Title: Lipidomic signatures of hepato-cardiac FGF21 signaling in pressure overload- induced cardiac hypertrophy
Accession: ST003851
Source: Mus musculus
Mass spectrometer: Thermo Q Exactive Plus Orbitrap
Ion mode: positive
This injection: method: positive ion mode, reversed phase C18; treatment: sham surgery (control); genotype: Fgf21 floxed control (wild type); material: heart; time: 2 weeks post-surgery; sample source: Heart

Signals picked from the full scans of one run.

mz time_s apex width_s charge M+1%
329.004 470 9.1e4 52 - -
399.346 470 8.5e4 16 - -
330.336 470 8.4e4 28 - -
167.154 472 9.9e5 9 - -
169.170 472 6.9e5 18 - -
194.117 472 4.5e5 57 - -
637.519 472 4.1e5 10 1 45
800.519 472 3.4e5 9 - -
865.642 472 3.1e5 11 - -
682.539 472 1.4e5 9 - -
153.091 472 1.2e5 35 - -
152.070 472 1.1e5 49 - -
210.196 472 9.3e4 27 - -
214.227 472 8.4e4 33 - -
239.127 472 7.9e4 51 - -
601.518 474 3.7e5 11 1 44
1484.066 474 2.1e5 7 1 91
829.640 474 1.5e5 11 - -
830.549 474 1.2e5 28 - -
334.185 474 8.7e4 25 - -
224.128 476 1.5e6 42 - -
633.524 476 1.0e6 11 1 50
186.058 476 4.4e5 16 - -
390.276 476 1.8e5 11 - -
864.572 476 9.6e4 28 - -
168.102 476 7.6e4 30 - -
242.258 476 7.6e4 24 - -
861.647 478 1.1e6 10 1 71
875.662 478 6.3e5 12 1 54
630.509 478 3.0e5 8 1 32
854.636 478 3.0e5 15 1 54
801.079 478 2.8e5 12 2 73
844.619 478 2.4e5 14 - -
798.529 478 2.3e5 11 - -
756.553 478 1.5e5 18 1 55
653.550 478 1.2e5 13 - -
788.559 478 1.1e5 15 1 67
327.007 478 9.7e4 33 - -
875.643 478 9.4e4 8 - -
762.547 478 9.4e4 7 - -
430.388 478 8.6e4 30 - -
817.623 478 8.5e4 19 - -
432.237 478 8.0e4 29 - -
704.517 478 8.0e4 29 - -
227.127 478 7.6e4 25 - -
814.557 479 1.3e6 19 1 58
838.559 479 8.1e5 19 1 56
736.528 479 3.1e5 12 1 45
274.273 479 3.0e5 56 - -
756.532 479 2.6e5 6 - -
818.565 479 2.1e5 8 1 55
371.315 479 1.7e5 47 - -
526.431 479 1.1e5 30 - -
328.196 479 8.5e4 30 - -
284.330 479 8.5e4 19 - -
172.152 479 8.4e4 17 - -
425.490 479 7.7e4 24 - -
740.604 480 5.6e5 12 1 50
240.243 480 1.3e5 56 - -
813.501 480 1.3e5 12 - -
242.284 480 1.2e5 22 - -
230.247 480 1.2e5 24 - -
394.352 480 8.9e4 20 - -
300.144 480 7.9e4 25 - -
348.325 480 7.5e4 20 - -
796.525 481 1.6e6 15 1 54
225.131 481 2.4e5 47 - -
502.315 481 1.5e5 33 1 48
812.497 481 1.3e5 15 - -
396.331 481 1.2e5 44 - -
376.232 481 1.0e5 29 - -
229.227 481 1.0e5 30 - -
432.280 481 9.2e4 32 - -
183.101 481 8.8e4 64 - -
167.154 482 9.3e5 23 - -
169.170 482 6.8e5 19 - -
868.654 482 2.0e5 11 1 42
484.384 482 1.4e5 73 - -
180.138 482 1.2e5 29 - -
184.181 482 1.1e5 53 - -
845.621 482 1.1e5 8 - -
470.811 482 8.5e4 25 - -
831.464 482 8.2e4 8 - -
476.321 482 7.5e4 18 - -
1209.783 483 4.0e5 8 1 64
195.122 483 1.7e5 17 - -
840.565 483 1.2e5 25 - -
156.138 483 1.1e5 62 - -
756.637 483 1.0e5 8 - -
432.295 483 9.6e4 28 - -
516.331 483 9.3e4 26 - -
881.658 483 8.4e4 9 - -
515.537 483 7.8e4 29 - -
617.550 483 1.3e5 10 - -
318.190 483 1.2e5 60 - -
290.268 483 1.1e5 55 - -
332.206 483 9.0e4 20 - -
171.185 484 8.8e5 29 - -
513.842 484 3.4e5 56 - -
334.337 484 2.1e5 87 - -
239.148 484 2.0e5 58 - -
424.487 484 2.0e5 34 - -
344.227 484 1.5e5 66 - -
374.253 484 9.4e4 16 - -
388.269 484 9.3e4 32 - -
362.253 484 8.9e4 24 - -
474.284 484 8.7e4 21 - -
460.268 484 8.7e4 25 - -
446.311 484 8.4e4 28 - -
171.149 486 5.6e5 28 - -
591.534 486 5.1e5 12 1 46
304.299 486 4.5e5 76 - -
780.575 486 2.2e5 11 1 46
362.216 486 9.7e4 44 - -
170.173 486 8.4e4 29 - -
334.222 486 8.3e4 24 - -
448.290 486 8.2e4 25 - -
1490.093 486 8.1e4 8 1 63
745.584 487 6.0e5 12 - -
706.541 487 5.8e5 9 1 44
800.628 487 3.5e5 12 1 54
178.122 487 1.6e5 49 - -
853.641 487 1.5e5 13 - -
212.212 487 1.4e5 35 - -
625.519 487 1.4e5 15 1 45
886.632 487 1.3e5 29 - -
362.368 487 1.3e5 48 - -
176.128 487 1.0e5 28 - -
1492.108 487 9.9e4 10 1 89
344.243 487 9.7e4 25 - -
222.148 487 9.5e4 32 - -
837.647 487 8.6e4 7 - -
208.133 487 8.5e4 31 - -
474.305 487 7.5e4 7 - -
764.557 489 6.2e5 12 1 48
186.058 489 5.8e5 20 - -
788.520 489 4.3e5 13 1 45
772.528 489 4.1e5 9 1 52
754.539 489 3.3e5 10 - -
848.614 489 3.3e5 21 1 58
719.606 489 2.4e5 9 1 54
458.375 489 2.3e5 8 1 32
162.076 489 2.2e5 27 - -
826.643 489 1.9e5 11 1 44
805.642 489 1.8e5 10 1 53
1484.140 489 1.4e5 8 1 87
388.253 489 1.4e5 37 - -
828.551 489 1.3e5 16 1 47
609.524 489 1.2e5 12 - -
167.118 489 1.1e5 57 - -
864.621 489 1.1e5 23 - -
346.222 489 1.0e5 19 - -
418.279 489 9.3e4 26 - -
867.658 489 8.4e4 9 - -
358.258 489 7.4e4 16 - -
632.525 490 9.7e5 9 - -
534.389 490 1.6e5 14 - -
573.900 490 1.2e5 36 - -
660.557 490 1.1e5 8 - -
320.206 490 8.1e4 29 - -
392.263 490 7.6e4 22 - -
346.310 491 1.6e5 64 - -
178.159 491 1.4e5 70 - -
153.138 491 1.4e5 64 - -
879.621 491 1.3e5 8 1 63
172.189 491 1.0e5 32 - -
402.284 491 8.8e4 32 - -
364.232 491 8.2e4 19 - -
768.554 492 9.8e5 8 1 56
921.668 492 2.5e5 9 1 66
830.639 492 2.1e5 7 1 60
893.636 492 1.7e5 9 1 43
656.524 492 1.2e5 9 - -
360.237 492 1.0e5 32 - -
798.618 492 8.5e4 6 - -
852.657 494 3.2e5 6 1 56
826.574 494 1.8e5 6 1 57
390.248 494 1.1e5 27 - -
286.310 494 9.7e4 57 - -
352.232 494 7.7e4 15 - -
935.684 495 1.6e5 9 1 66
932.622 495 1.6e5 6 1 53
531.853 495 1.0e5 18 - -
404.264 495 9.6e4 28 - -
196.133 495 9.4e4 32 - -
494.811 495 8.3e4 31 - -
369.428 495 7.9e4 22 - -
164.143 495 4.2e5 59 - -
390.310 495 2.8e5 5 - -
655.566 495 2.5e5 9 1 50
832.564 495 1.6e5 4 - -
714.166 495 1.2e5 4 - -
629.550 497 5.0e5 8 - -
385.273 497 4.5e5 16 - -
779.615 497 4.1e5 7 1 53
584.298 497 3.9e5 11 - -
399.250 497 1.5e5 22 - -
852.593 497 1.5e5 9 - -
556.442 497 1.1e5 6 - -
536.126 497 1.1e5 4 - -
800.559 498 1.6e6 11 1 45
732.557 498 9.8e5 6 1 59
892.653 498 9.2e5 9 1 61
807.609 498 8.2e5 10 - -
850.627 498 2.7e5 4 - -
674.512 499 3.6e5 7 - -
583.508 501 3.7e5 6 - -
209.023 501 3.0e5 13 - -
484.281 501 3.0e5 7 - -
734.613 503 1.5e6 5 - -
208.522 503 4.8e5 11 - -
226.120 503 2.3e5 21 - -
208.397 503 2.0e5 9 - -
833.604 503 1.1e6 11 - -
834.246 503 4.7e5 11 - -
805.596 503 4.1e5 14 - -
747.597 505 4.8e5 19 - -
839.615 505 1.8e6 14 - -
833.808 505 9.2e5 11 - -
208.771 505 6.9e5 12 - -
836.390 505 4.7e5 11 - -
195.139 505 2.0e5 12 - -
838.590 508 1.0e6 17 - -
834.207 508 3.8e5 4 - -
548.540 508 2.1e5 10 - -
780.592 509 7.5e5 14 1 38
195.545 509 4.7e5 12 - -
767.578 509 3.4e5 15 - -
195.659 509 2.5e5 9 - -
819.612 512 8.1e5 12 - -
1465.166 512 4.4e5 10 - -
658.541 512 1.9e5 8 - -
815.565 512 1.9e5 8 - -
195.547 512 6.8e5 10 - -
790.773 512 5.2e5 13 - -
1478.150 512 4.8e5 8 - -
795.564 512 4.7e5 12 - -
789.765 512 4.7e5 8 - -
791.778 512 4.4e5 11 - -
195.660 512 3.0e5 7 - -
195.685 512 3.0e5 8 - -
609.524 512 2.9e5 8 - -
1458.086 512 2.8e5 10 1 111
279.158 512 2.4e5 34 - -
199.180 512 2.1e5 27 - -
195.798 512 1.6e5 8 - -
484.383 512 1.5e5 14 - -
791.578 514 4.7e5 33 - -
574.918 514 4.2e5 10 2 62
772.524 514 4.1e5 16 - -
528.410 514 2.3e5 8 - -
856.560 514 2.1e5 16 - -
780.553 516 2.0e6 11 1 54
183.766 516 1.8e5 6 - -
756.550 519 1.8e6 10 1 44
164.143 519 4.8e5 32 - -
793.623 519 2.2e5 12 - -
337.273 519 2.1e5 12 - -
873.559 519 1.3e5 9 - -
152.107 520 1.5e5 30 - -
605.549 521 3.1e5 17 1 61
535.625 521 2.1e5 8 - -
424.487 521 1.7e5 28 - -
773.527 521 1.5e5 6 - -
178.122 521 1.4e5 19 - -
152.070 521 1.2e5 23 - -
424.362 521 1.2e5 27 - -
812.544 521 9.5e4 6 - -
228.195 521 9.0e4 5 - -
841.576 522 5.3e5 14 - -
758.554 522 3.2e5 7 - -
354.284 522 2.5e5 34 - -
199.075 522 2.3e5 17 - -
535.876 522 2.0e5 16 - -
344.227 522 1.8e5 19 - -
713.832 522 1.6e5 7 - -
815.562 522 1.4e5 7 - -
300.201 522 1.3e5 20 - -
372.222 522 1.0e5 19 - -
186.849 522 9.6e4 13 - -
171.185 523 8.0e5 25 - -
186.058 523 2.8e5 30 - -
186.851 523 1.7e5 13 - -
199.208 523 1.2e5 7 - -
186.973 523 9.2e4 9 - -
270.315 523 8.2e4 6 - -
195.149 523 7.7e4 7 - -
848.613 524 4.0e5 19 - -
1434.087 524 3.2e5 10 - -
714.500 524 2.2e5 10 - -
178.159 524 1.5e5 24 - -
512.415 524 1.2e5 9 - -
703.575 524 1.2e5 13 - -
797.585 524 1.2e5 5 - -
199.072 524 1.1e5 11 - -
718.575 525 7.5e5 15 1 44
185.983 525 1.7e5 9 - -
842.579 525 1.4e5 13 - -
199.191 525 1.0e5 9 - -
199.209 525 9.4e4 11 - -
186.980 525 8.8e4 11 - -
186.978 525 7.9e4 7 - -
297.242 525 7.9e4 5 - -
214.227 525 7.6e4 15 - -
840.574 526 8.1e5 23 - -
195.122 526 2.2e5 17 - -
730.575 526 2.0e5 8 - -
839.620 526 1.5e5 7 - -
1476.074 526 1.0e5 6 1 93
653.446 526 9.7e4 4 - -
1435.091 527 3.0e5 9 1 40
761.265 527 1.9e5 6 - -
722.510 527 1.7e5 11 - -
1205.841 527 1.7e5 7 - -
760.852 527 1.1e5 8 - -
162.127 527 8.4e4 7 - -
290.268 527 7.7e4 8 - -
610.183 527 1.1e6 8 1 43
765.598 527 3.2e5 21 - -
1457.138 527 1.9e5 7 - -
371.315 527 1.8e5 36 - -
772.073 527 1.7e5 14 - -
389.396 527 1.7e5 24 - -
559.508 527 1.6e5 9 - -
536.126 527 1.6e5 13 - -
460.281 527 1.2e5 7 - -
866.581 527 1.2e5 11 - -
717.525 527 1.1e5 14 - -
759.999 527 9.6e4 12 - -
704.515 527 8.4e4 4 - -
819.640 528 4.3e5 19 1 30
1491.181 528 2.2e5 14 1 125
714.166 528 2.2e5 13 - -
228.232 528 1.7e5 23 - -
1482.085 528 1.3e5 18 - -
652.779 528 1.3e5 9 3 80
468.389 528 1.1e5 15 - -
1070.744 528 1.1e5 8 - -
659.545 528 1.0e5 17 - -
478.292 528 9.5e4 6 - -
222.112 528 9.0e4 15 - -
224.128 529 1.0e6 32 1 15
779.602 529 3.5e5 11 - -
368.424 529 2.3e5 36 - -
761.276 529 2.1e5 10 1 46
818.570 529 1.9e5 8 - -
514.534 529 1.6e5 18 - -
362.368 529 1.5e5 24 - -
822.600 530 1.6e6 16 1 56
798.540 530 3.8e5 19 1 49
844.580 530 3.4e5 11 2 61
334.337 530 2.5e5 18 - -
190.268 530 2.5e5 14 - -
274.273 530 2.3e5 32 - -
1458.141 530 2.0e5 6 - -
760.348 530 1.7e5 8 - -
169.086 530 1.5e5 19 - -
422.543 530 1.3e5 10 - -
831.574 530 1.3e5 9 - -
283.174 530 1.2e5 23 - -
305.302 530 1.1e5 23 - -
570.457 530 9.9e4 17 - -
864.574 531 4.9e5 18 1 57
563.056 531 4.0e5 11 3 93
804.623 531 2.6e5 17 - -
887.634 531 2.2e5 11 - -
791.538 531 2.1e5 6 - -
759.896 531 2.1e5 17 - -
789.545 531 1.8e5 14 - -
327.007 531 1.0e5 19 - -
399.769 531 1.0e5 13 - -
574.555 531 1.0e5 11 - -
230.247 531 8.8e4 8 - -
1162.354 531 8.5e4 10 - -
798.599 533 1.9e6 14 1 52
706.575 533 1.0e6 17 1 39
780.588 533 8.7e5 15 1 59
190.270 533 5.6e5 13 - -
1168.832 533 2.6e5 9 2 81
1490.113 533 2.5e5 9 1 75
771.572 533 2.3e5 10 - -
313.273 533 1.4e5 20 - -
745.558 533 1.3e5 18 - -
522.596 533 1.1e5 6 - -
156.138 533 9.3e4 20 - -
847.686 533 9.3e4 12 - -
844.078 534 3.3e5 14 - -
761.265 534 2.1e5 6 - -
163.075 534 1.9e5 28 - -
820.585 535 1.7e6 14 1 51
538.519 535 1.4e6 11 1 38
818.638 535 9.5e5 20 - -
863.635 535 4.8e5 17 1 35
1487.121 535 3.1e5 12 1 55
886.630 535 2.8e5 13 - -
158.154 535 1.8e5 14 - -
458.471 535 1.1e5 9 - -
318.190 535 9.6e4 21 - -
783.636 537 1.8e6 16 1 51
520.508 537 9.6e5 10 1 48
